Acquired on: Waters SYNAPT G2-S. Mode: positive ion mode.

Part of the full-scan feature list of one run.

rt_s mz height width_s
529 319.150 1.2e3 12
529 156.065 1.0e3 86
529 259.129 8.8e2 15
529 236.149 7.4e2 40
529 365.105 7.1e2 19
529 275.135 5.7e2 9
530 115.086 1.7e3 14
530 228.170 6.8e2 15
531 133.097 2.4e3 15
531 231.097 1.7e3 7
531 254.150 1.6e3 13
531 277.139 7.4e2 13
531 322.150 7.2e2 15
531 276.144 6.2e2 5
532 217.082 1.2e3 8
532 610.183 1.1e3 29
532 235.092 8.2e2 7
532 262.103 7.7e2 15
532 504.191 6.2e2 8
532 515.538 6.0e2 13
532 120.011 5.3e2 19
532 263.012 5.2e2 13
534 514.080 1.2e3 6
534 342.140 1.0e3 7
534 122.027 9.7e2 7
534 270.064 7.6e2 8
534 195.025 7.6e2 10
534 173.056 7.3e2 13
534 324.128 6.3e2 5
534 745.199 5.5e2 12
535 158.092 2.5e3 11
535 213.048 9.4e2 6
535 247.093 5.9e2 16
535 225.097 5.2e2 6
535 238.155 5.1e2 17
536 254.077 1.8e3 7
536 496.129 1.8e3 7
536 253.093 1.2e3 12
536 289.150 1.1e3 21
536 156.076 7.9e2 7
536 303.071 7.4e2 10
536 833.230 6.2e2 9
536 247.140 5.4e2 12
537 163.060 2.4e3 17
537 343.123 1.7e3 17
537 225.123 1.0e3 21
537 127.039 8.7e2 11
538 145.049 1.5e3 17
538 242.076 8.7e2 4
538 487.161 8.6e2 10
538 480.134 8.3e2 4
538 239.139 8.2e2 5
538 259.140 7.5e2 17
538 275.106 6.1e2 17
539 260.087 2.2e3 5
539 278.123 1.7e3 4
539 114.066 1.7e3 5
539 256.091 1.2e3 4
539 568.150 9.8e2 4
539 225.087 9.4e2 5
539 278.087 9.3e2 4
539 284.084 8.5e2 12
539 354.139 8.0e2 8
540 515.144 1.1e3 7
540 321.081 8.6e2 11
541 228.070 1.1e3 4
541 813.014 7.0e2 3
542 230.995 1.3e3 11
542 522.201 1.2e3 21
542 479.004 9.2e2 4
542 690.968 8.6e2 6
542 766.989 6.6e2 3
542 709.496 6.0e2 7
542 536.004 5.5e2 7
542 823.487 5.3e2 6
542 597.957 5.3e2 6
543 133.028 2.6e3 10
543 575.976 1.1e3 6
543 460.981 9.0e2 6
543 650.998 8.9e2 4
543 708.494 7.8e2 10
543 250.018 7.3e2 8
543 765.990 6.6e2 7
543 593.500 5.6e2 9
543 824.489 5.4e2 9
543 672.596 5.1e2 8
544 768.969 6.2e2 5
545 374.128 1.6e3 6
545 712.950 7.8e2 13
545 603.466 7.3e2 7
545 613.931 5.7e2 15
546 712.957 6.1e2 10
547 295.149 1.8e3 9
549 209.059 6.0e2 7
550 566.302 8.1e2 6
550 262.140 7.6e2 8
550 728.924 6.9e2 13
550 363.165 6.9e2 9
550 827.947 5.6e2 14
551 832.239 2.2e3 119
551 833.239 2.1e3 58
551 279.154 1.1e3 11
551 835.237 1.0e3 26
552 279.686 1.9e3 17
552 173.021 1.1e3 5
552 273.119 5.2e2 6
553 136.062 8.1e2 15
553 106.050 7.5e2 7
553 284.085 5.7e2 6
554 221.076 2.2e3 5
554 203.066 2.2e3 6
554 130.050 2.1e3 5
554 298.097 1.6e3 14
554 335.074 1.3e3 5
554 175.071 7.6e2 8
556 265.138 6.8e2 8
556 230.077 5.8e2 6
556 836.234 5.5e2 26
556 337.171 5.3e2 13
557 328.124 9.1e2 8
557 638.303 8.0e2 13
557 192.050 6.9e2 6
557 280.188 5.4e2 8
557 147.113 5.0e2 11
559 255.133 2.3e3 13
559 206.045 8.7e2 13
559 545.114 8.4e2 4
559 333.165 8.4e2 4
559 472.157 7.5e2 5
559 237.089 5.3e2 12
561 364.062 2.9e3 8
561 260.087 2.8e3 5
561 239.139 1.9e3 13
561 114.066 1.1e3 4
561 408.053 9.0e2 5
561 381.149 6.8e2 13
561 341.141 5.7e2 7
562 332.145 1.6e3 4
562 247.104 8.8e2 8
562 242.077 6.9e2 5
562 313.142 6.2e2 7
562 278.098 5.4e2 15
563 180.102 2.4e3 8
563 267.133 1.8e3 23
563 410.165 1.3e3 8
563 486.502 1.1e3 24
563 443.165 7.6e2 3
563 248.113 7.4e2 14
563 293.171 7.3e2 7
563 358.134 6.7e2 7
563 299.110 5.6e2 8
564 426.138 2.1e3 5
564 428.176 1.6e3 9
564 275.160 1.3e3 12
564 112.050 9.7e2 8
564 362.368 9.7e2 36
564 236.149 8.5e2 20
564 399.160 8.5e2 5
564 245.056 7.7e2 13
564 401.119 6.9e2 9
564 436.083 5.3e2 6
564 263.079 5.1e2 10
565 287.135 2.4e3 6
565 253.153 9.5e2 13
565 315.083 8.8e2 7
565 204.086 7.0e2 5
565 556.149 6.2e2 6
565 295.093 5.6e2 5
565 357.079 5.1e2 4
566 347.156 2.9e3 4
566 262.103 2.6e3 6
566 299.149 2.4e3 46
566 319.125 1.2e3 6
566 248.087 1.0e3 6
566 320.164 7.9e2 12
566 231.062 6.3e2 8
566 276.119 5.9e2 5
566 301.113 5.6e2 5
566 212.091 5.5e2 34
566 198.076 5.4e2 38
566 284.087 5.4e2 15
566 438.075 5.0e2 7
567 259.093 5.6e2 6
568 273.144 1.1e3 15
568 361.208 6.9e2 7
568 257.058 6.5e2 4
568 303.064 6.5e2 5
568 321.076 6.0e2 13
569 152.056 2.1e3 5
569 210.112 1.5e3 26
569 280.963 1.3e3 7
569 287.967 7.9e2 5
569 158.950 7.7e2 11
569 347.121 6.3e2 8
569 612.180 6.1e2 16
569 406.166 5.4e2 4
570 358.113 2.8e3 5
570 182.081 2.6e3 6
570 416.859 9.6e2 4
570 206.045 8.6e2 37
570 192.050 5.4e2 4
571 834.237 1.8e3 23
571 331.147 7.1e2 12
573 290.146 7.2e2 7
574 205.154 2.7e3 16
574 273.118 6.9e2 7
575 249.144 1.8e3 5
575 189.134 1.0e3 12
575 284.331 9.2e2 29
575 385.145 6.3e2 5
575 349.142 5.6e2 5
575 688.197 5.4e2 20
575 177.039 5.3e2 8
576 142.050 1.1e3 6
576 656.295 6.1e2 6
576 124.039 5.3e2 6
576 285.053 5.3e2 6
577 406.170 8.6e2 5
577 160.060 8.0e2 12
577 305.144 6.3e2 10
577 478.106 5.9e2 4
577 369.041 5.6e2 4
577 100.039 5.6e2 4
577 300.075 5.3e2 6
578 401.156 5.1e2 8
579 126.055 2.0e3 40
579 458.127 1.4e3 13
579 264.053 1.1e3 18
579 218.047 9.8e2 8
579 283.140 9.7e2 8
579 200.037 9.1e2 6
579 610.194 7.4e2 3
579 170.081 6.3e2 32
579 749.282 6.1e2 11
579 256.081 5.1e2 17
580 290.086 2.5e3 7
580 688.166 1.5e3 7
580 138.055 9.4e2 28
580 252.144 9.3e2 15
580 284.025 8.0e2 6
580 495.095 6.3e2 4
580 158.027 5.6e2 9
580 762.218 5.5e2 14
580 259.129 5.1e2 5
581 243.043 2.4e3 7
581 307.059 1.8e3 7
581 308.097 1.7e3 6
581 672.194 1.6e3 6
581 304.161 1.5e3 9
581 156.065 1.3e3 31
581 271.038 9.6e2 10
581 223.144 9.4e2 10
581 214.016 9.2e2 8
581 470.149 8.7e2 5
581 140.016 5.6e2 17
581 261.054 5.4e2 13
581 197.044 5.2e2 11
582 289.150 1.5e3 20
582 335.156 9.8e2 6
582 527.127 8.7e2 8
582 244.129 8.5e2 6
582 248.139 7.6e2 7
582 284.122 7.5e2 13
582 515.536 6.6e2 40
582 462.182 6.2e2 6
582 483.119 5.4e2 7
583 128.034 1.7e3 5
583 199.108 1.6e3 8
583 305.303 1.5e3 48
583 819.286 1.3e3 7
583 245.113 1.0e3 6
583 146.044 1.0e3 7
583 656.297 9.8e2 5
583 100.039 6.8e2 5
583 204.087 6.1e2 7
583 591.119 5.4e2 7
585 314.035 1.1e3 4
585 270.009 9.4e2 4
585 249.082 8.2e2 5
585 146.045 8.2e2 9
586 204.032 1.7e3 14
586 232.027 8.1e2 15
586 398.068 5.8e2 10
586 143.033 5.3e2 9
587 495.094 9.6e2 4
587 218.049 6.7e2 9
587 319.066 5.2e2 5
588 576.755 8.9e2 7
588 546.215 6.8e2 4
588 277.151 6.6e2 9
588 327.031 5.4e2 7
589 238.038 2.2e3 5
589 296.097 1.9e3 5
589 394.072 1.3e3 4
589 313.015 9.8e2 3
589 221.012 8.6e2 5
589 202.016 6.8e2 5
590 341.046 2.1e3 11
590 686.200 1.6e3 61
590 616.255 6.0e2 13
591 760.219 2.1e3 62
591 534.098 1.4e3 9
591 276.155 8.4e2 8
593 219.134 9.8e2 9
593 239.139 8.0e2 8
593 142.086 7.9e2 6
593 611.182 6.8e2 77
593 454.154 6.7e2 9
594 394.073 1.7e3 4
594 491.087 1.6e3 6
594 507.061 1.5e3 5
594 298.052 5.8e2 5
595 130.097 1.0e3 9
595 235.129 9.3e2 6
595 123.055 7.2e2 5
596 116.070 2.1e3 13
596 158.092 1.8e3 10
596 197.139 1.3e3 10
596 381.149 5.3e2 14
597 233.124 8.3e2 12
597 299.109 6.6e2 11
599 331.147 2.3e3 8
599 347.121 1.8e3 8
599 223.144 1.3e3 9
599 246.133 1.1e3 8
599 313.139 8.4e2 12
599 192.050 7.8e2 6
599 130.050 6.3e2 10
599 459.474 6.1e2 17
599 191.102 5.8e2 9
599 401.120 5.7e2 13
599 381.145 5.4e2 7
600 147.113 2.4e3 15
600 283.129 1.0e3 11
600 515.537 6.3e2 11
601 256.117 8.8e2 12
601 263.087 8.1e2 5
601 375.150 7.3e2 7
601 724.338 6.5e2 11
601 275.075 5.5e2 5
602 184.073 2.7e3 13
602 328.957 1.3e3 4
602 291.002 9.3e2 8
603 539.138 2.3e3 5
603 845.004 2.3e3 5
603 433.992 1.8e3 4
603 186.991 1.6e3 9
603 361.007 1.6e3 5
603 317.017 1.4e3 4
603 393.982 1.3e3 10
603 124.991 1.0e3 10
603 386.986 9.7e2 3
603 438.981 9.5e2 8
603 201.956 8.3e2 7
604 734.978 2.0e3 5
604 427.001 1.9e3 9
604 542.952 1.3e3 7
604 129.018 8.6e2 8
604 756.951 7.3e2 18
604 180.102 5.4e2 17
604 330.990 5.2e2 9
604 139.002 5.2e2 6
604 237.123 5.0e2 9
605 291.129 2.7e3 7
605 505.006 2.1e3 15
605 599.056 1.6e3 9
605 329.989 1.2e3 13
605 347.028 1.0e3 14
605 540.989 7.9e2 6
605 534.501 6.6e2 14
605 195.025 6.6e2 6
606 533.000 2.3e3 12
606 283.029 2.0e3 16
606 303.019 1.5e3 16
606 720.003 1.3e3 15
606 817.051 9.7e2 8
606 195.031 9.3e2 5
606 400.997 8.9e2 7
606 241.036 8.3e2 15
606 624.951 7.9e2 24
606 328.020 6.3e2 12
606 410.955 5.4e2 8
606 196.051 5.0e2 9
607 149.026 7.5e2 17
607 426.974 6.0e2 13
608 230.990 1.0e3 14
608 171.148 5.7e2 17
609 719.002 2.9e3 19
609 533.501 1.5e3 14
609 240.041 1.3e3 13
609 265.019 8.6e2 15
609 241.019 7.2e2 13
609 689.990 6.9e2 7
609 284.030 5.2e2 18
610 419.014 2.9e3 12
610 327.019 2.4e3 16
610 658.974 2.4e3 17
610 127.024 2.2e3 19
610 195.050 2.0e3 16
610 273.045 1.8e3 15
